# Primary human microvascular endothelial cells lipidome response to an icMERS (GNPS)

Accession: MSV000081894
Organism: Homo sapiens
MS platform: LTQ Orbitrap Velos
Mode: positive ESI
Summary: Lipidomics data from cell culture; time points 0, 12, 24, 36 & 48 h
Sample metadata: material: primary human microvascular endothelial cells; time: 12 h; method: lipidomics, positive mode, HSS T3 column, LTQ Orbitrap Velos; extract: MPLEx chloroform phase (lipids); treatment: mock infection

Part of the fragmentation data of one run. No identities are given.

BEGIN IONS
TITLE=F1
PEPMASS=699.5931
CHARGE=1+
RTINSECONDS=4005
269.302 6
357.301 49
375.326 16
385.331 2
429.329 100
447.349 3
681.580 49
END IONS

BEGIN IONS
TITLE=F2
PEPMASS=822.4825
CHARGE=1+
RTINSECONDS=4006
184.046 63
462.462 7
467.503 33
493.345 7
495.503 76
521.526 40
523.598 28
549.513 76
577.522 74
605.557 100
633.701 19
637.398 6
681.637 27
748.777 7
762.961 8
763.929 6
766.775 6
779.798 10
787.788 11
804.023 9
804.946 46
805.897 17
END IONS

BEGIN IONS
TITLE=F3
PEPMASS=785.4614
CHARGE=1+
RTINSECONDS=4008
184.133 9
340.029 4
341.965 26
343.030 8
389.412 18
390.402 43
391.466 59
392.361 20
407.369 27
409.461 100
410.464 22
643.775 5
644.801 4
683.836 7
725.882 24
727.726 11
749.845 6
765.942 5
766.811 21
767.831 90
768.477 60
769.123 5
END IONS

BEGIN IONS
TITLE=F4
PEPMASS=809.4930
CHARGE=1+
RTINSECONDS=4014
95.085 6
99.119 2
109.100 4
121.100 4
123.079 3
123.116 4
125.000 4
147.105 3
159.842 3
161.057 3
184.073 100
185.077 12
299.858 2
307.104 3
317.800 3
319.110 3
338.325 3
375.170 5
503.760 3
524.568 3
END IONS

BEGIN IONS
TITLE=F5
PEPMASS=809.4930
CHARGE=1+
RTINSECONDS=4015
184.051 41
363.259 21
419.247 15
420.343 9
475.357 25
479.475 12
509.487 10
524.680 15
543.553 10
571.399 10
667.753 32
668.793 47
749.667 16
750.828 10
751.893 12
752.862 13
753.756 100
773.873 16
774.854 10
790.964 51
791.891 83
792.724 47
END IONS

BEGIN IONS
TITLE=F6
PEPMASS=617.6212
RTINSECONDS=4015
95.085 19
97.101 17
109.101 33
111.116 17
113.059 26
123.117 36
125.132 10
127.075 10
137.096 13
137.132 29
141.091 11
151.111 10
151.148 25
155.106 21
165.163 16
169.122 12
179.143 12
183.137 10
197.153 13
239.200 10
599.612 23
617.629 100
END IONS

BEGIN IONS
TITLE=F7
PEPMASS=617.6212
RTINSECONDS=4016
239.192 7
267.236 8
281.258 10
295.246 7
309.252 10
323.270 11
337.273 10
351.334 10
365.346 11
379.334 9
393.342 9
407.382 10
421.424 9
435.392 10
449.443 10
477.455 8
491.475 9
533.485 8
547.553 8
561.483 10
581.585 10
599.578 100
END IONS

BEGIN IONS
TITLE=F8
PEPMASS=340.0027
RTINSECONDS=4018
91.008 10
104.016 4
105.024 4
118.991 2
121.019 9
124.022 3
130.991 71
168.988 2
196.983 12
216.989 3
218.985 7
230.021 5
248.011 2
263.011 3
276.042 62
309.992 2
340.004 100
END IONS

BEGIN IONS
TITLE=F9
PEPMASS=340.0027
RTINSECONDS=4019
104.036 11
121.086 7
131.082 4
163.023 5
169.041 5
177.083 4
197.091 8
200.104 3
219.079 21
230.239 4
247.296 4
261.201 4
263.097 20
276.073 100
284.237 11
294.214 7
298.256 7
304.358 8
321.313 6
322.382 55
323.401 18
325.142 4
END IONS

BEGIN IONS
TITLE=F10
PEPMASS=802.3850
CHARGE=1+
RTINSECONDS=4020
184.024 100
463.411 4
488.307 6
489.370 8
500.529 5
517.524 5
617.714 11
647.698 6
660.764 5
661.691 97
741.803 13
742.771 9
743.746 4
745.724 3
755.876 5
757.883 4
765.791 8
766.798 5
767.755 4
783.810 70
784.804 45
785.742 6
END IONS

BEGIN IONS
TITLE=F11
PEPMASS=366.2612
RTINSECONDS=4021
106.086 61
116.031 47
123.117 48
128.862 47
178.958 52
197.059 100
END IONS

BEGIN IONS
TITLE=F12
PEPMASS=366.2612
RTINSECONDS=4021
86.037 8
111.108 16
155.183 8
167.201 9
212.199 15
240.253 21
257.270 8
268.285 11
277.247 14
278.276 9
279.283 9
282.288 9
306.195 10
309.052 45
311.326 22
321.273 11
330.335 16
331.305 33
339.361 26
340.056 16
348.372 91
349.278 100
END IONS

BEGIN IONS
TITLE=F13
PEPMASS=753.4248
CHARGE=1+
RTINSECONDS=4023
340.005 21
361.367 36
362.296 2
364.310 9
365.335 4
379.372 100
389.448 3
390.467 3
392.298 13
393.307 8
655.693 2
695.794 6
696.630 26
697.621 21
717.828 3
718.813 3
734.791 19
735.752 39
736.452 41
END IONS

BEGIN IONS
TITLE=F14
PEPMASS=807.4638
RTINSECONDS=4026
184.073 100
185.076 26
186.077 12
340.004 16
371.046 6
372.049 3
433.439 4
751.569 2
END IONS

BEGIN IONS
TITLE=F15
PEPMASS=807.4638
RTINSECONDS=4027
184.068 35
185.146 9
186.078 4
339.972 17
371.085 9
433.489 13
552.070 5
566.169 5
580.212 4
594.343 7
622.218 6
636.248 7
650.468 7
664.498 5
678.473 5
692.285 7
706.294 4
720.490 4
751.693 13
771.932 5
788.884 17
790.337 100
END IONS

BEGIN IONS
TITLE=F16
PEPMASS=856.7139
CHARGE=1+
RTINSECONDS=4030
183.977 100
599.511 5
600.612 4
715.682 32
837.907 6
838.820 13
END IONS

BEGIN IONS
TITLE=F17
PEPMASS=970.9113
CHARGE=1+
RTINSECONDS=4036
439.489 16
465.469 16
467.400 21
493.530 11
509.384 8
525.236 9
607.595 11
613.743 10
635.670 8
687.670 8
688.626 15
814.596 13
825.749 10
829.933 10
840.905 11
894.853 9
911.156 19
912.940 14
935.180 12
935.952 12
952.968 100
953.949 25
END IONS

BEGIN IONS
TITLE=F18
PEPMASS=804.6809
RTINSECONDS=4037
184.049 100
619.559 9
663.794 5
743.825 3
744.833 4
751.750 2
768.902 2
769.819 13
785.822 10
786.876 14
787.831 11
END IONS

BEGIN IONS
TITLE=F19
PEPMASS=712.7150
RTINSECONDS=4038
411.497 6
412.416 9
413.453 10
437.429 4
438.414 7
439.463 9
467.435 6
551.682 4
578.619 5
579.599 18
586.663 5
600.680 7
611.743 7
629.713 4
654.690 6
655.809 13
656.601 100
657.620 6
677.817 3
693.851 3
694.771 27
695.692 16
END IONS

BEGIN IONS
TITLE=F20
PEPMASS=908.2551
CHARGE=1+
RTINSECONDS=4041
149.044 11
184.073 100
185.077 7
207.032 3
221.084 15
222.084 3
225.043 8
239.094 5
281.050 11
285.009 4
299.061 6
341.017 14
342.017 6
343.014 7
355.069 15
356.070 8
357.067 8
359.027 10
360.028 4
361.025 5
429.087 4
431.086 4
END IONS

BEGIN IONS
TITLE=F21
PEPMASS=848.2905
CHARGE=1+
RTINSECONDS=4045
147.065 8
149.045 27
184.073 100
185.077 12
207.032 12
221.084 53
222.084 13
223.080 11
225.043 34
226.043 7
227.039 6
239.094 13
241.091 4
281.050 17
282.051 6
283.048 6
295.102 10
296.103 4
299.061 11
300.061 4
301.058 4
355.069 4
END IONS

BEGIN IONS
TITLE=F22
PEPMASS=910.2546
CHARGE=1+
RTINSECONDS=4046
184.094 11
281.075 10
283.212 8
341.076 18
342.059 13
343.015 29
355.045 34
356.045 31
357.053 50
358.046 17
359.031 15
429.097 51
430.104 57
431.084 100
432.063 53
433.059 32
505.105 10
636.528 9
851.931 11
891.828 43
892.901 31
893.616 13
END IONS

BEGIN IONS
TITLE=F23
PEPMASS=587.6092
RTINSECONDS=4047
135.153 4
137.117 2
149.089 5
151.189 2
153.166 2
163.146 4
167.183 14
191.172 12
193.193 3
205.259 3
209.222 2
233.199 4
275.274 3
461.514 3
485.518 2
513.527 3
529.617 10
530.607 3
531.554 3
551.612 10
569.614 100
570.609 6
END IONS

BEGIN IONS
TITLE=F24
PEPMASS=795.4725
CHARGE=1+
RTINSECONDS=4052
183.994 4
339.978 15
393.473 5
403.465 42
421.443 100
493.411 3
495.467 2
653.771 2
654.751 6
738.797 2
739.788 6
759.969 2
776.915 7
777.858 20
778.630 20
END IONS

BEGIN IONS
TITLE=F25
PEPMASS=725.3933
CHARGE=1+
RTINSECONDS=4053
254.009 24
255.066 12
339.994 25
351.333 100
361.221 8
362.286 6
364.257 26
365.247 15
453.492 6
454.490 7
481.493 7
482.531 9
524.764 10
623.615 10
627.651 14
666.615 7
667.756 10
668.722 8
669.623 37
706.757 39
707.711 100
708.456 62
END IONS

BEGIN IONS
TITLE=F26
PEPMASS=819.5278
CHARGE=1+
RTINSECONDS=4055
184.074 4
322.003 16
445.496 56
463.487 100
634.775 4
801.019 2
802.366 19
END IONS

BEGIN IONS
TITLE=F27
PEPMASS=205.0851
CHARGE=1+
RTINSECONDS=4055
113.004 52
133.006 67
135.117 81
149.132 100
205.085 75
END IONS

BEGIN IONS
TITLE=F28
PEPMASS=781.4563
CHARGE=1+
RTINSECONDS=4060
340.019 13
389.423 37
390.332 3
392.375 2
407.414 100
724.792 2
725.644 8
746.719 3
762.832 8
764.195 42
END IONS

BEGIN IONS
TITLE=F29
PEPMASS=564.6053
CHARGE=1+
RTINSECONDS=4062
284.367 100
546.617 13
547.599 6
END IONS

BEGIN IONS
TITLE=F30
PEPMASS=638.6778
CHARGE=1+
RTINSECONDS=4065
268.313 2
283.286 2
296.303 2
300.359 2
311.327 3
313.140 6
314.297 4
368.366 2
562.671 3
563.592 9
576.647 3
577.637 7
578.732 4
582.412 3
583.572 4
585.681 6
592.679 6
602.711 8
603.689 19
620.663 87
621.661 45
638.674 100
END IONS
